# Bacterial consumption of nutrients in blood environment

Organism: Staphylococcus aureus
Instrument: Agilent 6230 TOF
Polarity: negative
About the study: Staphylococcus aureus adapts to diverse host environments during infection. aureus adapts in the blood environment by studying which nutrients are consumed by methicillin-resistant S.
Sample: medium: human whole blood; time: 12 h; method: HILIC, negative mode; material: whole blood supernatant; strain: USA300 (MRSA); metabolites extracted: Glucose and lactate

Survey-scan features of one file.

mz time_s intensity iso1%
232.039 109 9.3e3 -
499.173 109 9.3e3 -
635.058 109 8.0e3 -
849.369 109 7.8e3 -
225.012 110 2.8e4 -
224.023 110 2.5e4 -
199.803 110 2.5e4 -
468.143 110 2.3e4 -
426.177 110 2.2e4 -
240.025 110 2.1e4 -
242.025 110 2.1e4 -
433.186 110 2.0e4 -
454.220 110 1.9e4 39
213.004 110 1.6e4 -
536.222 110 1.5e4 -
317.023 110 1.4e4 -
458.218 110 1.3e4 -
309.165 110 1.2e4 -
612.283 110 1.2e4 -
160.967 110 1.0e4 -
361.026 110 9.4e3 -
468.231 110 8.3e3 -
235.992 110 8.2e3 -
863.386 110 7.7e3 -
440.204 111 3.1e4 -
363.120 111 2.4e4 -
463.225 111 1.6e4 -
92.927 111 1.2e4 -
827.852 111 1.1e4 -
534.212 111 1.0e4 -
646.790 111 9.6e3 -
1053.879 111 8.4e3 -
1057.898 112 2.3e4 -
229.040 112 1.6e4 -
200.095 112 1.6e4 -
249.970 112 1.6e4 -
597.185 112 1.6e4 -
174.836 112 1.4e4 -
652.355 112 1.3e4 -
170.832 112 1.1e4 -
239.057 112 8.6e3 -
482.062 112 8.3e3 -
94.924 112 7.9e3 -
94.980 113 3.1e4 -
454.122 113 2.7e4 -
133.948 113 2.5e4 -
234.023 113 2.4e4 -
771.500 113 2.2e4 62
514.279 113 2.0e4 -
785.515 113 1.7e4 63
414.091 113 1.5e4 -
172.837 113 1.5e4 -
757.484 113 8.4e3 -
245.020 113 8.0e3 -
864.506 113 7.1e3 -
669.334 113 6.3e3 -
533.209 114 2.8e4 -
481.170 114 2.7e4 -
523.191 114 2.3e4 34
358.045 114 2.0e4 -
325.075 114 1.5e4 -
265.995 114 1.5e4 -
469.130 114 1.4e4 -
682.339 114 1.3e4 56
168.013 114 1.2e4 -
547.221 114 1.2e4 -
488.144 114 1.1e4 -
621.160 114 1.1e4 -
289.998 114 1.0e4 -
233.948 114 1.0e4 -
525.165 114 1.0e4 -
337.048 114 9.6e3 -
351.065 114 9.3e3 -
607.260 114 8.1e3 -
457.114 114 7.5e3 -
478.224 114 7.0e3 -
495.186 115 2.9e4 -
314.014 115 2.3e4 -
549.233 115 2.0e4 -
553.283 115 1.9e4 -
509.201 115 1.3e4 -
599.298 115 1.0e4 -
482.167 115 8.9e3 -
696.352 115 8.8e3 -
518.218 115 8.1e3 -
697.339 115 6.8e3 -
438.032 116 2.2e4 -
539.270 116 2.1e4 -
690.217 116 1.9e4 -
638.343 116 1.8e4 -
908.146 116 8.1e3 -
563.230 116 6.1e3 -
591.148 117 3.3e4 -
477.226 117 3.0e4 -
136.941 117 2.7e4 -
502.184 117 1.3e4 -
545.140 117 1.3e4 -
809.080 117 1.2e4 -
486.110 117 1.1e4 -
287.047 117 1.0e4 -
525.173 117 1.0e4 -
810.166 117 9.7e3 -
582.173 117 9.3e3 -
311.009 117 7.5e3 -
474.121 117 6.7e3 -
340.055 118 2.4e4 -
711.106 118 1.2e4 -
431.169 118 9.4e3 -
84.975 118 9.2e3 -
235.994 118 7.0e3 -
453.135 119 2.0e4 -
598.281 119 1.4e4 -
263.070 119 1.3e4 -
129.023 119 1.3e4 -
614.265 119 1.0e4 -
747.238 119 8.2e3 -
695.354 119 7.6e3 -
190.017 120 3.0e4 -
624.328 120 1.8e4 -
649.259 120 1.5e4 40
587.262 120 1.4e4 -
400.078 120 1.2e4 -
628.288 120 1.0e4 -
681.347 120 9.8e3 -
112.039 120 9.3e3 -
612.298 120 8.8e3 -
711.334 120 8.2e3 -
494.092 120 7.8e3 -
453.037 121 2.9e4 -
484.108 121 2.9e4 -
532.840 121 2.8e4 -
885.547 121 2.4e4 58
554.251 121 1.9e4 -
352.965 121 1.8e4 -
216.927 121 1.7e4 -
289.006 121 1.5e4 -
185.021 121 1.4e4 -
750.775 121 1.1e4 -
667.333 121 1.0e4 -
478.067 121 8.6e3 -
214.924 121 7.0e3 -
848.751 121 7.0e3 -
572.992 121 7.0e3 -
558.963 121 7.0e3 -
259.035 121 6.4e3 -
343.039 121 6.4e3 -
439.017 122 2.3e4 -
597.288 122 2.1e4 -
434.863 122 1.6e4 -
541.220 122 1.6e4 37
181.043 122 1.3e4 -
380.087 122 1.2e4 -
652.797 122 9.7e3 -
413.071 122 9.5e3 -
376.091 122 8.8e3 -
548.813 122 7.2e3 -
499.148 122 6.4e3 -
194.030 122 6.2e3 -
582.283 123 2.9e4 -
212.928 123 2.0e4 -
219.045 123 1.9e4 -
279.043 123 1.8e4 -
130.952 123 1.3e4 -
385.131 123 1.2e4 -
370.076 123 1.1e4 -
669.985 123 8.3e3 -
192.947 123 7.6e3 -
739.384 123 6.3e3 -
678.887 124 3.2e4 -
263.018 124 2.9e4 -
266.972 124 2.3e4 -
364.955 124 1.8e4 -
596.295 124 1.8e4 -
625.225 124 1.6e4 -
342.046 124 1.6e4 -
532.254 124 1.4e4 -
602.222 124 1.1e4 -
522.105 124 8.6e3 -
527.227 124 8.3e3 -
573.225 124 7.7e3 -
366.965 124 7.5e3 -
388.073 124 6.7e3 -
369.086 124 6.5e3 -
449.180 124 6.4e3 -
581.983 124 6.3e3 -
693.249 125 3.1e4 42
482.933 125 2.9e4 -
656.313 125 1.5e4 50
700.868 125 1.4e4 -
230.013 125 1.4e4 -
765.213 125 1.2e4 -
428.094 125 1.1e4 -
180.054 125 1.1e4 -
798.846 125 1.0e4 -
286.980 125 9.5e3 -
523.091 125 8.2e3 -
596.883 125 6.6e3 -
602.892 125 6.4e3 -
572.010 125 6.4e3 -
654.336 126 2.7e4 42
426.125 126 2.0e4 -
667.237 126 1.8e4 -
642.296 126 1.7e4 46
668.341 126 1.3e4 57
337.034 126 1.3e4 -
1053.575 126 1.1e4 63
333.063 126 1.0e4 -
358.048 126 9.0e3 -
650.960 126 8.6e3 -
412.108 126 8.5e3 -
237.052 126 8.4e3 -
175.023 126 7.0e3 -
794.748 126 6.4e3 -
640.322 127 2.8e4 45
347.081 127 2.3e4 -
626.304 127 1.5e4 -
463.200 127 1.5e4 -
595.272 127 1.3e4 -
281.017 127 1.3e4 -
377.064 127 1.2e4 -
509.213 127 1.2e4 -
305.050 127 1.0e4 -
496.190 127 9.3e3 -
387.077 127 9.2e3 -
559.213 127 8.1e3 -
481.179 128 2.8e4 -
487.989 128 2.7e4 -
511.244 128 2.4e4 36
537.895 128 2.2e4 -
204.992 128 2.1e4 -
525.258 128 1.9e4 47
297.048 128 1.8e4 -
610.313 128 1.5e4 -
607.947 128 1.3e4 -
657.855 128 1.1e4 -
375.034 128 1.1e4 -
533.226 128 1.1e4 -
397.116 128 1.1e4 -
522.240 128 9.5e3 -
485.225 128 9.2e3 -
302.020 128 9.1e3 -
323.033 128 8.3e3 -
382.098 128 6.5e3 -
495.199 129 2.5e4 -
142.928 129 2.0e4 -
515.913 129 9.3e3 -
197.024 129 8.1e3 -
518.234 129 8.0e3 -
236.040 129 6.2e3 -
720.289 130 6.9e3 -
792.250 130 6.9e3 -
601.210 131 1.7e4 -
467.161 131 1.2e4 -
515.025 131 8.8e3 -
542.954 131 7.4e3 -
509.971 131 6.3e3 -
667.967 132 2.9e4 -
321.042 132 1.0e4 -
726.226 132 8.2e3 -
591.970 133 2.4e4 -
792.982 133 1.5e4 -
939.979 133 1.2e4 -
1045.010 133 8.7e3 -
1053.887 133 8.0e3 -
1015.999 133 6.1e3 -
271.003 134 3.3e4 -
499.052 134 3.2e4 -
493.994 134 3.1e4 -
695.003 134 3.1e4 21
126.003 134 2.9e4 -
820.019 134 2.8e4 21
436.181 134 2.5e4 -
619.008 134 2.5e4 -
466.957 134 2.4e4 -
569.990 134 2.3e4 -
722.041 134 2.2e4 -
450.196 134 2.1e4 -
1056.941 134 2.0e4 -
716.985 134 1.7e4 -
814.963 134 1.5e4 -
842.000 134 1.5e4 -
624.065 134 1.5e4 -
945.035 134 1.3e4 -
390.874 134 1.3e4 -
847.056 134 1.3e4 -
744.019 134 1.2e4 -
79.957 134 1.1e4 -
912.943 134 1.1e4 -
917.997 134 1.1e4 -
304.067 134 1.0e4 -
223.031 134 1.0e4 -
521.030 134 9.2e3 -
396.026 134 9.0e3 -
501.049 134 8.5e3 -
499.241 134 8.2e3 -
602.229 134 7.3e3 -
646.045 134 7.3e3 -
659.179 134 7.1e3 -
379.076 134 6.6e3 -
621.009 134 6.6e3 -
408.088 134 6.6e3 -
738.963 134 6.3e3 -
1059.940 134 6.1e3 -
368.981 135 1.7e4 -
1092.037 135 8.9e3 -
181.968 135 8.4e3 -
111.869 135 7.2e3 -
1064.988 135 7.0e3 -
515.967 135 6.5e3 -
640.985 135 6.4e3 -
422.162 136 1.1e4 -
689.948 137 2.3e4 -
187.005 137 1.9e4 -
613.952 137 8.3e3 -
836.946 137 6.3e3 -
317.037 137 6.2e3 -
456.109 137 6.0e3 -
564.933 138 2.7e4 -
578.215 138 2.0e4 -
639.308 138 1.3e4 -
787.928 138 1.3e4 -
653.314 138 1.1e4 -
586.916 138 1.1e4 -
451.191 138 1.0e4 -
676.192 138 9.1e3 -
625.292 138 8.8e3 -
711.929 138 8.4e3 -
861.545 138 7.2e3 -
579.227 138 7.1e3 -
248.044 138 6.4e3 -
243.966 139 2.0e4 -
684.892 139 1.2e4 -
1021.632 139 1.0e4 -
291.056 139 7.7e3 -
453.193 140 3.2e4 30
662.910 140 3.0e4 -
341.942 140 2.5e4 -
319.961 140 2.2e4 -
130.953 140 1.7e4 -
782.870 140 7.6e3 -
887.553 140 7.6e3 -
246.060 140 6.1e3 -
439.919 141 2.7e4 -
527.240 141 1.4e4 -
559.877 141 1.3e4 -
602.259 141 1.2e4 -
515.913 141 1.1e4 -
223.033 141 1.1e4 -
388.067 141 1.0e4 -
656.296 141 1.0e4 -
147.026 141 9.6e3 -
765.374 141 9.5e3 -
461.901 141 9.5e3 -
670.309 141 9.1e3 -
611.297 141 8.9e3 -
555.256 141 8.3e3 -
588.247 141 8.2e3 -
537.324 141 8.0e3 -
550.245 141 7.8e3 -
389.072 141 7.4e3 -
657.854 142 1.9e4 -
464.311 142 1.5e4 44
442.088 142 1.4e4 -
541.247 142 1.3e4 -
655.308 142 1.1e4 -
537.250 142 1.0e4 -
313.043 142 1.0e4 -
317.034 142 9.6e3 -
669.325 142 9.3e3 -
445.221 142 8.9e3 -
616.278 142 8.9e3 -
563.279 142 8.7e3 -
418.067 142 7.8e3 -
565.267 142 7.6e3 -
668.333 142 7.2e3 -
201.801 142 6.9e3 -
683.331 142 6.7e3 -
562.288 143 1.9e4 -
442.093 143 1.4e4 -
755.832 143 1.4e4 -
383.098 143 1.2e4 -
536.235 143 1.0e4 -
431.204 143 1.0e4 -
158.951 143 9.9e3 -
326.041 143 9.7e3 -
547.126 143 9.2e3 -
343.021 143 8.2e3 -
649.154 143 7.9e3 -
596.296 143 7.6e3 -
238.069 143 7.4e3 -
237.061 143 7.2e3 -
521.229 144 3.2e4 -
417.073 144 2.6e4 39
499.168 144 1.8e4 41
635.872 144 1.8e4 -
341.197 144 1.5e4 -
549.239 144 1.4e4 -
455.122 144 1.4e4 -
256.918 144 1.3e4 -
559.195 144 1.2e4 -
